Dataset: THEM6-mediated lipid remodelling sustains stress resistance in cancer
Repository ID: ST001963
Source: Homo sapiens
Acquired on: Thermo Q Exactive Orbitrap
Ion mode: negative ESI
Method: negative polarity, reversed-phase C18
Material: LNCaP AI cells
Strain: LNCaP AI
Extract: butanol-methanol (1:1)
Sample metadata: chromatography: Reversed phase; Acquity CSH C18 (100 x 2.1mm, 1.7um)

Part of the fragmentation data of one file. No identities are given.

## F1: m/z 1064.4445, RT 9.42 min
strong (>30%): 96.969 198.918 281.248 726.547
medium (5-30%): 78.959 80.035 194.945 216.929 265.797 300.867 312.127 318.875 509.420 846.502

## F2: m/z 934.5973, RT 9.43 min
strong (>30%): 78.959 96.969
medium (5-30%): 90.053 92.913 744.834

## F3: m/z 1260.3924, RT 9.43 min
strong (>30%): 281.247 318.876 336.886 726.544 966.460 968.801
medium (5-30%): 185.922 300.866 681.851 710.402 710.551 846.511 919.929 948.462

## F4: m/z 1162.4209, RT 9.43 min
strong (>30%): 281.248 318.878 726.548 948.456
medium (5-30%): 96.969 176.953 188.860 199.820 216.928 252.779 300.866 498.866 502.537 598.861

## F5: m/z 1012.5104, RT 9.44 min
strong (>30%): 333.279 794.572
medium (5-30%): 96.969 277.131 281.249 369.335 406.293 500.295 814.641 966.852

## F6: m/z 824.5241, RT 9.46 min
strong (>30%): 281.249
medium (5-30%): 307.265 462.299 726.546
weak (<5%): 78.959 96.970 282.252 444.289

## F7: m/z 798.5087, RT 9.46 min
strong (>30%): 253.217 281.249 700.531
medium (5-30%): 255.233 436.283
weak (<5%): 78.959 96.969 282.252 418.276 701.530

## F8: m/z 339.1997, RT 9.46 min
strong (>30%): 339.199
weak (<5%): 68.024 153.995 170.937 263.716 276.065

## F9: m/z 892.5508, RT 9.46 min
strong (>30%): 281.249 333.280 794.573
medium (5-30%): 78.959 96.970 241.012 283.264 284.267 305.248 309.280
weak (<5%): 279.233 335.299 478.290 840.943

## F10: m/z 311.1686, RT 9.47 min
strong (>30%): 311.169
weak (<5%): 130.121 162.128 183.012

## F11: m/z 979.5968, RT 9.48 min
strong (>30%): 96.970
medium (5-30%): 75.082 78.959 86.067 153.853 294.112 443.930 502.027 625.937 649.838 881.634

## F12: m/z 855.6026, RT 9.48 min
strong (>30%): 78.959 96.970
medium (5-30%): 743.603
weak (<5%): 70.891 260.776 509.930 511.223 520.279 689.930 714.903

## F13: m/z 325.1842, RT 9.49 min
strong (>30%): 325.184
weak (<5%): 57.937 58.993 75.907 100.031 160.870 183.012 225.283

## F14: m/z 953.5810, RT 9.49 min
strong (>30%): 78.959 96.969
medium (5-30%): 743.606 855.605
weak (<5%): 234.199 334.975 431.499 583.175

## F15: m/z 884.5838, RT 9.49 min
strong (>30%): 78.959 96.970

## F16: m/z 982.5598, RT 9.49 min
strong (>30%): 96.970
medium (5-30%): 78.959 176.936
weak (<5%): 72.003 72.048 98.126 127.087 194.946 530.441 746.635

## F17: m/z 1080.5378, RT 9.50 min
strong (>30%): 78.959 96.970
medium (5-30%): 176.936 194.946 884.589
weak (<5%): 100.854 263.851 273.256 429.766 703.342 928.860

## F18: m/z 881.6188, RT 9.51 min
strong (>30%): 96.970
medium (5-30%): 64.892 78.959 102.100 179.814 506.820 536.289 555.226 609.701 723.791 779.871

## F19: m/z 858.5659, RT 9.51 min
strong (>30%): 96.969 281.249 309.281
medium (5-30%): 78.959 798.599 811.514
weak (<5%): 231.026 370.433 484.913

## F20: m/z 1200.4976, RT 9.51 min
strong (>30%): 96.969 198.918 216.929
medium (5-30%): 89.091 176.935 194.947 314.904 410.094 474.991 749.287 1128.003
weak (<5%): 84.917

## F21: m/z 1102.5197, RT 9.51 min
strong (>30%): 96.970 198.918 216.929
medium (5-30%): 78.959 328.323 444.545 473.388 552.415 566.649 916.543 1043.894

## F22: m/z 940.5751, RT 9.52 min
strong (>30%): 96.970 152.996 281.249 337.312 473.301 755.565
medium (5-30%): 78.959 85.967 247.769 551.136 786.504 842.588

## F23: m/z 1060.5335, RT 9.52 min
strong (>30%): 152.995 193.055 337.312 473.303 842.600 864.578

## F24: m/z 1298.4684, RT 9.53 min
strong (>30%): 198.918 216.928
medium (5-30%): 96.969 314.905 739.695 776.795 841.197 989.598 1186.368

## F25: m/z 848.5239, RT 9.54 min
strong (>30%): 303.233 331.264 750.542
medium (5-30%): 117.866 146.828 298.090 321.293 343.696 436.282 500.229 599.576 782.318

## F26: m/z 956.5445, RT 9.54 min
strong (>30%): 96.970
medium (5-30%): 78.959 138.848 172.992 216.840 260.327 461.321

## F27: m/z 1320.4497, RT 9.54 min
strong (>30%): 300.865 318.878 336.888
medium (5-30%): 96.969 101.907 162.211 165.111 198.918 216.928 247.147 314.038 480.731 765.738 864.826

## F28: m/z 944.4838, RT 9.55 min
strong (>30%): 96.969 279.233 281.248 307.265 726.543 846.506
medium (5-30%): 124.167 198.918 361.306 436.286 545.858 548.365 549.993 612.695

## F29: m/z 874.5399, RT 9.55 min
strong (>30%): 331.265 776.566
medium (5-30%): 70.032 197.245 205.992 360.934 470.776 482.700 553.530 723.056

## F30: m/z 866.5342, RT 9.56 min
strong (>30%): 283.264 305.249
medium (5-30%): 480.309 768.557
weak (<5%): 78.959 140.011 196.038 333.280

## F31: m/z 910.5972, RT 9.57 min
strong (>30%): 78.959 96.970
weak (<5%): 281.249

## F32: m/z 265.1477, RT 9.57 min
strong (>30%): 265.148
medium (5-30%): 96.960
weak (<5%): 73.905 87.078 243.096

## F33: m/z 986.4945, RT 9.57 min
strong (>30%): 305.248 768.554
medium (5-30%): 78.959 96.969 283.264 786.945 888.513
weak (<5%): 95.973 198.917 216.928 451.680 480.310 603.013 764.989

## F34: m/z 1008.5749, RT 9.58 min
strong (>30%): 78.959 96.970
medium (5-30%): 176.936 194.946 305.248
weak (<5%): 90.051 283.265 377.292 500.581 980.329

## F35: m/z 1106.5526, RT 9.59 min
strong (>30%): 78.959 96.969
medium (5-30%): 176.936 194.946 305.248 587.663 768.558 910.590 990.451
weak (<5%): 283.264 542.633 635.047 1072.586

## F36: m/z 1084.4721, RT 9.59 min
strong (>30%): 96.970 198.918 216.928 283.265 305.249 768.558 888.511
medium (5-30%): 78.959 152.995 306.252 606.322 626.640 792.521 960.667

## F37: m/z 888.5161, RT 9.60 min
strong (>30%): 283.264 305.249
medium (5-30%): 78.959 96.969 768.556
weak (<5%): 138.945 145.149 229.026 394.391 480.308

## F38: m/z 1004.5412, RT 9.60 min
strong (>30%): 78.959 96.970 198.918 216.928
medium (5-30%): 94.952 112.081 143.835 160.996 326.745 341.156 607.751 759.175 817.786 899.522

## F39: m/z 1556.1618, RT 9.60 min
strong (>30%): 283.264 305.249 768.560
medium (5-30%): 653.106 964.682
weak (<5%): 122.982 228.735 269.141 276.340

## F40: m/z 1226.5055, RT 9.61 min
strong (>30%): 198.918 216.928
medium (5-30%): 96.969 119.146 318.234 381.103 749.268 970.374

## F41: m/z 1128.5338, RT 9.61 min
strong (>30%): 78.959 96.970 198.918 216.928
medium (5-30%): 127.983 140.933 300.087 1110.108

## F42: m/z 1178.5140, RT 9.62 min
strong (>30%): 96.970 194.946
medium (5-30%): 109.841 114.054 181.858 381.107 637.381 695.871 858.383 884.584

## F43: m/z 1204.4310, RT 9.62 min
strong (>30%): 96.969 176.936 216.928 305.248 318.877 990.464
medium (5-30%): 178.004 196.130 336.889 475.679 506.324

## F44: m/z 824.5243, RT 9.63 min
strong (>30%): 279.233 281.248 307.264 726.546
medium (5-30%): 326.213 436.278
weak (<5%): 63.898 78.959 96.969 100.080 290.135 374.092 526.615

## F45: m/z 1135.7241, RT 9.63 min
strong (>30%): 152.996 253.218
medium (5-30%): 78.959 96.969 112.876 137.076 281.248 388.461 389.211 427.324 866.274 975.690 1039.907 1124.981

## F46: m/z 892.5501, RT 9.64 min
strong (>30%): 305.249 309.280
medium (5-30%): 96.969 283.265 331.265 794.571
weak (<5%): 78.959 110.013 140.012 281.247 306.252 378.044 506.322 698.751

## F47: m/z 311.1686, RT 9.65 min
strong (>30%): 311.169
weak (<5%): 69.970 70.100 183.012 290.727

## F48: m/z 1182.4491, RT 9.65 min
strong (>30%): 216.928 305.248 639.599 888.521
medium (5-30%): 116.989 198.919 199.183 382.837 392.746 423.341 554.662 594.618 1071.954

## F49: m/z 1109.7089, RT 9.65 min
strong (>30%): 152.996 253.217 1109.710
medium (5-30%): 78.959 81.982 144.050 148.826 183.960 198.241 227.201 262.940 281.248 381.207 389.212

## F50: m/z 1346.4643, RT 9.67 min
strong (>30%): 300.866 318.876 336.886
medium (5-30%): 655.836

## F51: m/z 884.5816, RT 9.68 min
strong (>30%): 96.970
medium (5-30%): 78.959 281.249 307.263
weak (<5%): 151.828 171.852 309.280 333.935 335.293 393.382 554.458 824.625

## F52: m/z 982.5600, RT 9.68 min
strong (>30%): 78.959 96.969
medium (5-30%): 176.936 194.945 977.759
weak (<5%): 70.026 89.902 128.035 207.943

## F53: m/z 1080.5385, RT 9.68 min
strong (>30%): 78.959 96.970
medium (5-30%): 176.936 194.947 286.970 426.969 558.460 676.277 881.757 884.586
weak (<5%): 84.963 89.901 217.814 229.036

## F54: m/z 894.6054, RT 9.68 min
strong (>30%): 78.959 96.970
medium (5-30%): 130.854 305.249 612.368 651.579
weak (<5%): 75.095 197.946 225.845 295.328 307.379 456.252 586.425

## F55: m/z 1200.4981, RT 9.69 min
strong (>30%): 198.918 216.928
medium (5-30%): 96.969 111.145 272.310 335.035 691.945 806.415 943.246 983.786 1126.073

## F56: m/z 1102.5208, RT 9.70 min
strong (>30%): 78.958 96.969 198.918 216.928
medium (5-30%): 99.886 129.097 506.595 520.622 796.753 806.998

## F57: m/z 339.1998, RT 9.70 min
strong (>30%): 339.200
weak (<5%): 52.915 73.966 107.073 170.177 177.874 200.923 218.931

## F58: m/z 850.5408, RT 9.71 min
strong (>30%): 305.249 307.265 752.557
medium (5-30%): 127.871 184.008 197.873 266.084 268.945 333.278 365.037 634.023 679.077

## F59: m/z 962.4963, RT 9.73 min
strong (>30%): 281.249 744.558
medium (5-30%): 78.959 89.866 96.969 198.917 283.263 316.279 864.524
weak (<5%): 255.233

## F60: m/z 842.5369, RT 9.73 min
strong (>30%): 281.249 283.264
medium (5-30%): 78.959 96.970 152.996 309.281 333.280 337.311 365.342 473.303 744.556 755.562
weak (<5%): 339.327 782.609
